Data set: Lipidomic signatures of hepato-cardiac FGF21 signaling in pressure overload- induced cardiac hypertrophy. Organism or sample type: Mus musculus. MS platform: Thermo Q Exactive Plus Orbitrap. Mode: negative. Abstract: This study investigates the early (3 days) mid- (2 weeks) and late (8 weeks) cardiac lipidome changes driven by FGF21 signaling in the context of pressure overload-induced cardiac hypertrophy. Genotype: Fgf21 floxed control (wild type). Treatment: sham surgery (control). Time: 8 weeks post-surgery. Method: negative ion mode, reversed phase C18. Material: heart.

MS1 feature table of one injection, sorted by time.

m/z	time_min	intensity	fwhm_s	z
174.076	5.90	8.4e4	11	-
559.227	5.92	3.9e5	4	-
473.283	5.92	2.8e5	27	-
746.613	5.92	2.3e5	11	-
258.007	5.92	1.4e5	7	-
834.531	5.95	3.8e5	6	-
946.395	5.95	3.5e5	4	1
945.394	5.95	3.1e5	3	-
919.443	5.95	3.1e5	7	1
942.394	5.95	2.7e5	4	-
918.444	5.95	2.2e5	7	-
162.887	5.95	2.2e5	5	-
164.888	5.95	2.0e5	10	-
800.524	5.95	2.0e5	10	-
1000.492	5.95	1.9e5	17	-
150.888	5.95	1.4e5	4	-
902.428	5.95	1.2e5	4	-
798.530	5.95	1.2e5	4	-
415.022	5.95	1.1e5	19	-
732.497	5.95	9.9e4	4	-
262.995	5.95	9.1e4	22	-
223.108	5.95	7.9e4	4	-
403.021	5.95	7.5e4	12	-
174.860	5.95	7.4e4	4	-
823.624	5.95	6.1e4	7	-
998.491	5.97	1.8e5	18	-
944.394	5.97	1.8e5	4	-
180.858	5.97	1.6e5	4	-
716.503	5.97	1.1e5	9	-
323.014	5.97	9.7e4	12	-
279.006	5.97	9.5e4	7	-
474.286	5.97	8.9e4	8	-
531.026	5.97	6.0e4	11	-
170.986	5.98	1.8e5	15	-
234.929	5.98	1.4e5	21	-
387.027	5.98	1.3e5	11	-
241.010	5.98	1.2e5	42	-
186.998	5.98	1.1e5	24	-
752.536	5.98	1.1e5	6	-
543.046	5.98	9.5e4	9	-
675.046	5.98	8.1e4	9	-
333.018	5.98	7.4e4	21	-
339.009	5.99	1.1e5	9	-
152.996	5.99	8.3e4	22	-
226.994	5.99	7.7e4	3	-
731.622	5.99	6.4e4	7	-
200.939	6.01	2.7e5	50	-
162.998	6.01	9.1e4	24	-
483.045	6.01	6.6e4	16	-
615.046	6.01	5.8e4	16	-
814.561	6.02	2.0e5	11	1
779.543	6.02	7.9e4	6	-
561.037	6.02	7.8e4	23	-
717.507	6.02	7.7e4	4	-
214.993	6.02	7.6e4	22	-
230.987	6.02	6.7e4	16	-
565.049	6.02	6.7e4	10	-
185.002	6.02	5.9e4	7	-
822.567	6.03	1.3e5	8	-
547.022	6.03	6.0e4	18	-
487.021	6.05	8.0e4	14	-
206.972	6.05	7.6e4	11	-
601.031	6.05	6.3e4	17	-
545.043	6.05	6.0e4	10	-
395.015	6.05	6.0e4	17	-
164.894	6.06	3.9e5	18	-
893.567	6.06	1.6e5	9	1
778.540	6.06	1.3e5	10	-
874.561	6.06	1.0e5	19	1
204.989	6.06	8.3e4	20	-
720.498	6.06	7.0e4	7	-
990.554	6.07	1.6e5	10	1
342.856	6.07	9.3e4	11	-
321.018	6.07	6.9e4	17	-
501.036	6.07	6.0e4	16	-
816.555	6.08	1.9e5	9	1
1025.507	6.08	1.7e5	10	1
341.858	6.08	9.7e4	7	-
297.244	6.08	7.0e4	9	-
245.004	6.08	6.2e4	7	-
1024.508	6.09	1.0e5	7	-
230.931	6.09	8.8e4	12	-
337.030	6.09	8.2e4	21	-
437.023	6.09	6.9e4	19	-
385.012	6.09	5.8e4	8	-
866.548	6.10	1.0e5	9	-
351.009	6.10	9.7e4	24	-
235.000	6.10	8.4e4	13	-
273.017	6.10	7.9e4	22	-
845.598	6.10	7.6e4	14	-
433.012	6.10	7.3e4	20	-
218.129	6.10	6.4e4	18	-
264.991	6.10	6.3e4	14	-
707.054	6.10	6.1e4	17	-
838.541	6.12	1.1e5	12	-
944.564	6.12	1.1e5	7	1
193.926	6.12	1.0e5	14	-
747.610	6.12	9.2e4	15	-
207.004	6.12	6.7e4	21	-
836.581	6.12	6.6e4	10	-
814.540	6.12	6.6e4	11	-
196.878	6.12	5.9e4	9	-
559.041	6.12	5.8e4	13	-
373.011	6.13	1.1e5	17	-
178.857	6.13	9.6e4	9	-
519.027	6.13	7.1e4	17	-
772.531	6.14	1.4e5	3	1
156.065	6.14	6.0e4	12	-
762.601	6.16	2.2e5	11	1
186.112	6.16	1.3e5	25	-
839.619	6.16	1.2e5	13	-
176.858	6.16	9.7e4	4	-
279.171	6.16	9.7e4	19	-
319.002	6.16	6.8e4	16	-
363.009	6.16	6.5e4	6	-
369.036	6.16	6.3e4	13	-
371.015	6.16	6.3e4	13	-
187.097	6.16	5.9e4	14	-
210.848	6.17	1.3e5	4	-
207.878	6.17	1.2e5	10	-
245.824	6.17	1.2e5	8	-
199.850	6.17	1.1e5	8	-
258.901	6.17	1.1e5	9	-
219.113	6.17	1.0e5	16	-
838.561	6.17	8.4e4	13	-
399.010	6.17	7.9e4	18	-
301.012	6.17	6.2e4	15	-
230.988	6.17	6.2e4	13	-
172.097	6.19	3.4e5	22	1
244.823	6.19	1.9e5	9	-
333.857	6.19	1.2e5	7	-
161.912	6.19	1.1e5	11	-
330.857	6.19	1.0e5	10	-
349.013	6.19	9.4e4	13	-
338.858	6.19	8.9e4	7	-
222.999	6.19	7.4e4	19	-
205.877	6.19	7.3e4	10	-
251.140	6.19	6.3e4	16	-
843.593	6.20	3.3e5	17	1
937.455	6.20	2.4e5	8	1
934.456	6.20	2.3e5	5	1
243.824	6.20	2.1e5	8	-
242.906	6.20	2.1e5	8	-
179.859	6.20	2.0e5	9	-
209.849	6.20	1.8e5	11	-
201.858	6.20	1.6e5	9	-
248.826	6.20	1.2e5	8	-
221.129	6.20	1.1e5	22	-
334.856	6.20	1.1e5	8	-
180.855	6.20	1.0e5	11	-
856.512	6.20	9.3e4	7	-
179.856	6.20	8.4e4	11	-
557.026	6.20	8.3e4	9	-
792.546	6.20	8.2e4	4	-
245.004	6.20	7.6e4	8	-
166.086	6.20	6.7e4	18	-
201.879	6.20	6.7e4	10	-
332.856	6.20	5.9e4	6	-
246.824	6.21	3.1e5	9	-
178.858	6.21	2.9e5	16	-
174.860	6.21	2.8e5	11	-
212.849	6.21	2.6e5	10	-
240.825	6.21	2.4e5	8	-
182.861	6.21	1.7e5	10	-
210.848	6.21	1.6e5	7	-
176.858	6.21	1.6e5	7	-
206.850	6.21	1.5e5	10	-
211.849	6.21	1.1e5	11	-
335.857	6.21	8.9e4	5	-
214.846	6.21	7.7e4	8	-
235.145	6.21	6.4e4	16	-
633.037	6.21	6.3e4	20	-
216.853	6.21	6.3e4	7	-
176.071	6.21	6.2e4	8	-
810.567	6.23	2.2e5	8	1
204.878	6.23	7.3e4	9	-
177.859	6.24	2.8e5	11	-
214.851	6.24	1.2e5	11	-
242.823	6.24	1.1e5	8	-
651.028	6.24	6.3e4	7	-
860.546	6.24	6.3e4	6	-
182.855	6.25	1.5e5	11	-
336.856	6.25	1.5e5	11	-
150.888	6.25	1.3e5	10	-
212.997	6.25	8.9e4	18	-
331.023	6.25	7.4e4	10	-
159.978	6.25	7.1e4	17	-
184.858	6.25	7.1e4	6	-
912.440	6.27	2.3e5	12	-
340.204	6.27	1.4e5	21	-
413.026	6.27	8.0e4	12	-
760.522	6.27	6.1e4	10	-
356.999	6.28	6.1e4	15	-
710.651	6.28	5.9e4	19	-
789.696	6.30	2.8e5	9	-
780.518	6.30	2.5e5	9	-
975.490	6.30	1.1e5	4	-
643.041	6.30	8.7e4	14	-
367.004	6.32	7.6e4	15	-
767.543	6.33	3.3e5	7	-
